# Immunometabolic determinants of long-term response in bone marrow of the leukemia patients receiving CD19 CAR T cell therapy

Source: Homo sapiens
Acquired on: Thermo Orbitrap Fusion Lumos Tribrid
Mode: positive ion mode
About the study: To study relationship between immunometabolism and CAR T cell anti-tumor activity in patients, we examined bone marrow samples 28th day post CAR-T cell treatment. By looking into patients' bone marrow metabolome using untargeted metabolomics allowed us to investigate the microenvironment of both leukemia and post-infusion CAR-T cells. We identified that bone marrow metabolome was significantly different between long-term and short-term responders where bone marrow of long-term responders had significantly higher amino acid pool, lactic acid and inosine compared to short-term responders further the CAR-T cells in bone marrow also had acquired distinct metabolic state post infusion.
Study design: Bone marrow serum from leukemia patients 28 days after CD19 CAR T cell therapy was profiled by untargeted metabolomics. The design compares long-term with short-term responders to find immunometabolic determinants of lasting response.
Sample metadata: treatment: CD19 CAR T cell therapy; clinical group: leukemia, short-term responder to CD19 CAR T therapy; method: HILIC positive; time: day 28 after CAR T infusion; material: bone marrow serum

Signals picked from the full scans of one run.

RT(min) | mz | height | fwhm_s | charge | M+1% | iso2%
8.61 | 499.111 | 2.4e5 | 3 | - | - | -
8.61 | 325.043 | 2.3e5 | 3 | - | - | -
8.61 | 301.083 | 1.7e5 | 2 | - | - | -
8.62 | 106.086 | 9.3e5 | 20 | - | - | -
8.62 | 354.077 | 3.9e5 | 4 | - | - | -
8.62 | 485.095 | 2.9e5 | 3 | - | - | -
8.62 | 309.078 | 2.7e5 | 2 | - | - | -
8.62 | 74.024 | 2.4e5 | 3 | - | - | -
8.62 | 231.029 | 1.6e5 | 4 | - | - | -
8.63 | 87.055 | 1.5e6 | 4 | - | - | -
8.63 | 332.095 | 1.0e6 | 4 | 1 | 10 | -
8.63 | 272.135 | 4.6e5 | 2 | - | - | -
8.63 | 274.092 | 4.6e5 | 4 | - | - | -
8.63 | 310.114 | 4.6e5 | 4 | - | - | -
8.63 | 292.103 | 3.1e5 | 3 | - | - | -
8.63 | 199.069 | 2.7e5 | 3 | - | - | -
8.63 | 385.129 | 2.4e5 | 3 | - | - | -
8.63 | 375.086 | 1.6e5 | 2 | - | - | -
8.64 | 213.976 | 8.6e5 | 3 | - | - | -
8.64 | 170.012 | 7.7e5 | 3 | 1 | 13 | -
8.65 | 116.071 | 8.8e5 | 2 | - | - | -
8.65 | 300.108 | 5.5e5 | 3 | - | - | -
8.65 | 216.063 | 4.8e5 | 3 | - | - | -
8.65 | 238.045 | 4.5e5 | 3 | - | - | -
8.65 | 389.071 | 3.6e5 | 3 | - | - | -
8.65 | 352.120 | 1.9e5 | 5 | - | - | -
8.65 | 418.128 | 1.8e5 | 2 | - | - | -
8.66 | 260.027 | 1.9e5 | 2 | - | - | -
8.67 | 395.163 | 1.6e6 | 3 | 1 | 15 | -
8.67 | 214.059 | 1.4e6 | 3 | 1 | 6 | 9
8.67 | 115.087 | 1.1e6 | 3 | - | - | -
8.67 | 351.199 | 1.0e6 | 2 | 1 | 13 | -
8.67 | 70.065 | 7.0e5 | 3 | - | - | -
8.67 | 199.082 | 6.1e5 | 3 | - | - | -
8.67 | 177.100 | 5.9e5 | 3 | - | - | -
8.67 | 114.055 | 5.6e5 | 3 | - | - | -
8.67 | 389.146 | 5.2e5 | 3 | - | - | -
8.67 | 181.058 | 3.1e5 | 3 | - | - | -
8.67 | 160.073 | 3.0e5 | 2 | - | - | -
8.67 | 134.081 | 3.0e5 | 3 | - | - | -
8.67 | 141.066 | 2.9e5 | 3 | - | - | -
8.67 | 133.097 | 2.3e5 | 3 | - | - | -
8.67 | 411.128 | 2.2e5 | 3 | - | - | -
8.67 | 158.093 | 2.2e5 | 3 | - | - | -
8.67 | 131.082 | 2.2e5 | 4 | - | - | -
8.67 | 86.060 | 2.0e5 | 5 | - | - | -
8.67 | 98.060 | 1.6e5 | 3 | - | - | -
8.67 | 255.077 | 1.6e5 | 4 | - | - | -
8.68 | 153.064 | 1.3e6 | 3 | - | - | -
8.68 | 417.145 | 1.2e6 | 3 | 1 | 13 | -
8.68 | 104.992 | 1.1e6 | 5 | - | - | -
8.68 | 251.112 | 1.1e6 | 3 | - | - | -
8.68 | 126.136 | 1.0e6 | 2 | - | - | -
8.68 | 150.064 | 5.3e5 | 3 | - | - | -
8.68 | 128.082 | 2.3e5 | 3 | - | - | -
8.68 | 164.092 | 2.3e5 | 3 | - | - | -
8.68 | 273.094 | 2.1e5 | 3 | - | - | -
8.68 | 152.080 | 1.9e5 | 3 | - | - | -
8.69 | 84.044 | 6.2e5 | 2 | - | - | -
8.69 | 166.098 | 2.8e5 | 4 | - | - | -
8.69 | 236.041 | 1.7e5 | 5 | - | - | -
8.70 | 264.119 | 1.8e6 | 3 | 1 | 8 | -
8.70 | 374.102 | 3.3e5 | 6 | - | - | -
8.70 | 245.100 | 1.9e5 | 33 | - | - | -
8.70 | 158.154 | 1.9e5 | 33 | - | - | -
8.71 | 74.096 | 1.2e6 | 9 | - | - | -
8.71 | 248.095 | 3.9e5 | 2 | - | - | -
8.71 | 148.080 | 2.0e5 | 13 | - | - | -
8.71 | 388.118 | 1.8e5 | 3 | - | - | -
8.72 | 126.136 | 1.2e6 | 9 | - | - | -
8.72 | 247.129 | 1.0e6 | 3 | 1 | 10 | -
8.72 | 269.111 | 2.7e5 | 2 | - | - | -
8.72 | 261.108 | 1.8e5 | 5 | - | - | -
8.74 | 191.040 | 8.1e5 | 10 | 1 | 7 | -
8.74 | 262.129 | 8.1e5 | 3 | - | - | -
8.74 | 311.124 | 4.4e5 | 3 | - | - | -
8.75 | 148.097 | 2.8e5 | 3 | - | - | -
8.76 | 212.005 | 4.4e5 | 3 | - | - | -
8.76 | 300.960 | 3.0e5 | 3 | - | - | -
8.76 | 278.978 | 2.2e5 | 3 | - | - | -
8.76 | 274.023 | 1.9e5 | 3 | - | - | -
8.76 | 384.115 | 3.4e5 | 3 | - | - | -
8.76 | 268.998 | 2.1e5 | 16 | - | - | -
8.76 | 266.173 | 2.0e5 | 15 | - | - | -
8.77 | 104.992 | 1.5e6 | 8 | - | - | -
8.77 | 118.123 | 4.0e5 | 89 | 1 | 8 | -
8.77 | 262.982 | 3.2e5 | 14 | - | - | -
8.77 | 279.686 | 2.1e5 | 6 | - | - | -
8.77 | 128.953 | 1.8e5 | 6 | - | - | -
8.78 | 288.144 | 6.1e5 | 3 | 1 | 12 | -
8.78 | 186.995 | 5.8e5 | 16 | - | - | -
8.78 | 180.978 | 4.0e5 | 15 | - | - | -
8.78 | 241.023 | 2.9e5 | 15 | - | - | -
8.78 | 261.145 | 1.9e5 | 2 | - | - | -
8.79 | 248.124 | 1.9e5 | 2 | - | - | -
8.80 | 106.086 | 9.8e5 | 14 | - | - | -
8.80 | 124.087 | 6.9e5 | 6 | - | - | -
8.80 | 189.087 | 3.1e5 | 3 | - | - | -
8.80 | 164.930 | 1.8e5 | 10 | - | - | -
8.81 | 217.155 | 4.2e5 | 5 | 1 | 9 | -
